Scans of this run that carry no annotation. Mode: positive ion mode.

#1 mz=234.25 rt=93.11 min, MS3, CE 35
(133.1005, 6) (135.0907, 100) (161.1539, 7)

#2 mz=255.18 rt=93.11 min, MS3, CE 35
(90.9536, 10) (120.9007, 4) (133.1031, 55) (135.1089, 22) (159.0230, 7) (160.9718, 7) (173.0350, 100) (174.1088, 8) (183.1687, 15) (185.0880, 21) (187.1446, 6) (189.0273, 7) (212.9648, 9) (225.2513, 24) (227.0933, 67)

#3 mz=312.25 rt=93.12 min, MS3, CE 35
(112.0200, 5) (227.0388, 100)

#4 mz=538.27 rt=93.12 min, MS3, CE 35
(230.2347, 4) (234.8298, 7) (263.2130, 6) (264.9587, 5) (277.2668, 10) (279.1940, 11) (281.2190, 4) (297.2566, 6) (303.1662, 8) (313.1652, 7) (331.0293, 10) (369.1747, 4) (387.9203, 4) (393.4271, 5) (394.1821, 5) (407.1551, 4) (409.2365, 5) (411.3225, 21) (416.1492, 14) (425.3055, 13) (427.0450, 5) (435.1277, 23) (453.2589, 100) (480.5802, 8) (494.2214, 7) (510.3048, 23) (520.4354, 18)

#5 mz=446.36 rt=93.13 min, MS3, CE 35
(292.3105, 100) (293.4522, 4)

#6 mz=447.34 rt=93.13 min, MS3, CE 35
(292.3278, 31) (293.3419, 100)

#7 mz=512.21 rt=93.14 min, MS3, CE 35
(166.0450, 20) (277.3114, 6) (305.1838, 4) (310.2722, 7) (359.1744, 12) (362.2833, 8) (364.3965, 7) (371.2505, 16) (381.3378, 9) (390.3104, 20) (399.1836, 25) (427.2573, 100) (484.3587, 43) (494.2641, 4)

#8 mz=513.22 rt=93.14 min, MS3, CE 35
(165.9317, 18) (166.9125, 5) (202.1260, 5) (218.3362, 5) (220.2125, 6) (239.1737, 8) (279.9318, 5) (299.0646, 5) (317.3410, 5) (327.1228, 9) (331.3270, 4) (364.9748, 9) (372.2003, 9) (376.9365, 12) (381.4676, 5) (382.2546, 6) (391.3168, 6) (400.2025, 37) (427.2604, 19) (428.2902, 100) (484.6274, 11) (485.3849, 62) (495.1948, 5)

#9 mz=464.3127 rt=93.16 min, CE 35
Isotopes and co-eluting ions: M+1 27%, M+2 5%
(310.3705, 7) (311.3825, 30) (446.4622, 17) (447.3366, 100)

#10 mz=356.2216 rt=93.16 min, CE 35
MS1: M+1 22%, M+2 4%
(135.0578, 28) (215.1313, 39) (234.2144, 100) (255.1755, 61) (257.1551, 24) (265.3329, 10) (283.1319, 28)

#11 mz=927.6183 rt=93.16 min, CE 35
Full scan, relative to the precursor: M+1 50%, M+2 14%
(464.3223, 100) (578.6929, 5) (631.2546, 23) (708.5517, 18) (712.5048, 7)

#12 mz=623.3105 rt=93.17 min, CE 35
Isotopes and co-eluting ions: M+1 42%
(227.1135, 37) (228.0629, 7) (289.1393, 5) (305.0845, 4) (312.1769, 98) (313.2142, 24) (331.1230, 16) (359.2125, 24) (364.2511, 5) (383.2802, 7) (407.4082, 5) (411.2672, 10) (416.2795, 24) (417.2354, 5) (425.2315, 8) (435.1940, 5) (444.4131, 5) (453.1949, 27) (454.1699, 8) (496.1319, 5) (501.3780, 4) (502.4646, 10) (510.2546, 19) (511.3074, 6) (538.3054, 100) (539.3727, 40)

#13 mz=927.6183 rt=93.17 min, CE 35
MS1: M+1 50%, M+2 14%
(310.6862, 7) (390.0990, 15) (416.7286, 6) (429.5112, 21) (446.1484, 6) (464.3007, 100) (465.4073, 88) (538.2833, 24) (543.7186, 5) (628.3220, 10) (654.5526, 6) (674.9581, 9) (705.8120, 7)

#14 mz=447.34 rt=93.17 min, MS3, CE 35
(292.3415, 48) (293.3163, 100)

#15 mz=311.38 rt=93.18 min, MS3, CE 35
(125.1830, 7) (129.1091, 7) (227.4476, 13) (243.4541, 6) (267.5070, 57) (269.3786, 8) (293.3717, 100)

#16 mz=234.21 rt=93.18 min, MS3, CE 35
(133.0184, 5) (135.0879, 100) (160.9730, 11)

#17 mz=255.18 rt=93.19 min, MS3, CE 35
(90.8345, 10) (133.0623, 93) (134.9489, 56) (142.9274, 11) (161.1467, 36) (173.0977, 98) (185.0606, 42) (187.1776, 18) (189.1148, 7) (197.0600, 11) (201.0175, 4) (213.0408, 26) (225.2281, 66) (227.0967, 100)

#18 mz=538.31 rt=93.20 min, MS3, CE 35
(227.1055, 28) (231.2856, 7) (250.7160, 15) (260.4271, 15) (273.9835, 11) (275.3973, 15) (326.2524, 18) (331.2143, 22) (332.3406, 21) (359.0151, 30) (362.4043, 8) (372.3757, 35) (379.2022, 11) (381.2748, 27) (386.2249, 14) (387.1433, 11) (409.3163, 46) (411.3396, 13) (416.2696, 58) (425.0895, 25) (428.5386, 29) (435.3733, 20) (436.6878, 34) (452.9875, 66) (454.4998, 6) (456.2530, 11) (494.4329, 8) (503.3885, 10) (510.1529, 100) (520.7100, 17)

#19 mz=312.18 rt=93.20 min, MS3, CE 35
(112.0524, 6) (227.0295, 100)

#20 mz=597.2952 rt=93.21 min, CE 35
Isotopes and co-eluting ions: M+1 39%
(512.2459, 100)

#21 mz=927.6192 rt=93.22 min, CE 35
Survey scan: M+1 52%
(446.2239, 15) (464.4072, 100) (712.8983, 6) (909.6582, 4)

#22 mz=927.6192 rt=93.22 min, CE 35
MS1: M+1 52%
(446.2959, 41) (447.4540, 5) (464.3488, 41) (465.4777, 100) (542.2228, 6) (644.3965, 6) (645.5248, 14) (650.5497, 5) (660.1824, 9) (713.8436, 6) (724.6086, 16) (839.9930, 6) (848.4672, 7) (868.4731, 4) (885.8062, 8) (891.9365, 8)

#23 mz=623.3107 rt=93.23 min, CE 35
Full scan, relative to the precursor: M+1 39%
(227.0339, 40) (228.1064, 10) (303.1583, 8) (312.1716, 100) (313.2063, 32) (331.1035, 7) (359.1852, 9) (360.2245, 6) (390.1396, 5) (411.1909, 5) (416.3139, 12) (417.2609, 8) (425.4421, 6) (426.1996, 4) (435.2993, 4) (453.2650, 18) (496.3773, 6) (501.3784, 7) (510.3040, 13) (511.3170, 5) (538.2625, 66) (539.3730, 45)

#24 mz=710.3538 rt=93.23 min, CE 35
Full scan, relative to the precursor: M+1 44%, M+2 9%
(512.2478, 71) (597.2353, 100)

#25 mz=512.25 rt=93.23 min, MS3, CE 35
(165.9214, 9) (192.1568, 8) (336.2051, 4) (359.1684, 17) (364.3248, 7) (371.2733, 8) (390.2087, 16) (399.2560, 22) (409.2502, 4) (427.1619, 100) (484.3568, 40) (494.3118, 5)

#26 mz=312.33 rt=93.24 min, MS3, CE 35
(88.2314, 5) (227.1335, 100)

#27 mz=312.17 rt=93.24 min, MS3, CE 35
(111.8917, 4) (160.8467, 4) (227.1044, 100)

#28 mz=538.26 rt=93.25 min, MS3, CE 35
(207.1429, 7) (220.2803, 5) (223.2471, 9) (237.2781, 6) (260.3560, 10) (277.2404, 7) (286.9742, 6) (294.2532, 5) (299.6522, 16) (303.3591, 9) (331.1526, 11) (343.0856, 4) (350.3994, 13) (355.3198, 6) (359.3923, 14) (364.6782, 7) (378.9008, 6) (383.2368, 42) (390.5107, 14) (397.4911, 20) (399.2352, 11) (407.1229, 13) (416.0875, 22) (425.3310, 22) (426.2858, 13) (428.2624, 6) (435.2018, 36) (437.3531, 10) (453.2135, 100) (453.8526, 4) (494.3739, 17) (510.3296, 57) (511.4298, 9) (520.3860, 5)

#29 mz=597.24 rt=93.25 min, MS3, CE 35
(512.2514, 100)

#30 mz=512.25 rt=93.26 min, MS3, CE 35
(192.1746, 17) (251.2992, 4) (277.1951, 5) (359.1467, 25) (362.3492, 6) (364.3094, 10) (371.2886, 19) (381.2706, 8) (390.3293, 26) (399.1953, 34) (427.2411, 100) (484.3675, 84)

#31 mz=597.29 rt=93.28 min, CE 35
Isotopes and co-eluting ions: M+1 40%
(512.1970, 100)

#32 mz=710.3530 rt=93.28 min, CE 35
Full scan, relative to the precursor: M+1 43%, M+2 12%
(512.3101, 67) (597.2610, 100)

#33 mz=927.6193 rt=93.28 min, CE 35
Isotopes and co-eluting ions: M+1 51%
(310.2822, 10) (446.3732, 12) (464.2880, 100) (465.3195, 58) (578.5143, 6) (586.6633, 19) (712.2961, 7) (713.8636, 12) (723.2750, 8) (842.7216, 5)

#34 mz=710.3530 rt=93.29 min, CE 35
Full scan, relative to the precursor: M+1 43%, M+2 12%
(512.3270, 58) (513.3439, 47) (597.1708, 100) (598.2485, 100)

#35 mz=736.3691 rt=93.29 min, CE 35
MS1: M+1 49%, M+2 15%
(312.3026, 5) (623.2947, 100)

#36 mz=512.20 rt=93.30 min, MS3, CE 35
(166.1428, 14) (192.1289, 12) (227.1301, 4) (359.2586, 27) (364.2294, 12) (371.1336, 7) (390.3060, 12) (399.1662, 21) (427.2431, 100) (484.3000, 45) (494.2936, 6)

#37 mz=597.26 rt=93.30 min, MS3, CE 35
(512.3089, 100)

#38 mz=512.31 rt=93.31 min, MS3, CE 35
(192.1431, 14) (251.2159, 4) (359.2180, 22) (371.2752, 16) (373.3057, 4) (390.3173, 14) (399.2595, 45) (427.1276, 100) (484.2759, 47)

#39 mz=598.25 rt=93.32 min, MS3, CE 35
(512.3078, 100) (513.3198, 80)

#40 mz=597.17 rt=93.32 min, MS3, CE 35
(512.3602, 100)

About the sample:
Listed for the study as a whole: food metagenome, blank sample
Acquired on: LTQ-FT (Thermo Fisher Scientific)
Sample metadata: food: Pork sausage Vienna; organism: food metagenome
Title: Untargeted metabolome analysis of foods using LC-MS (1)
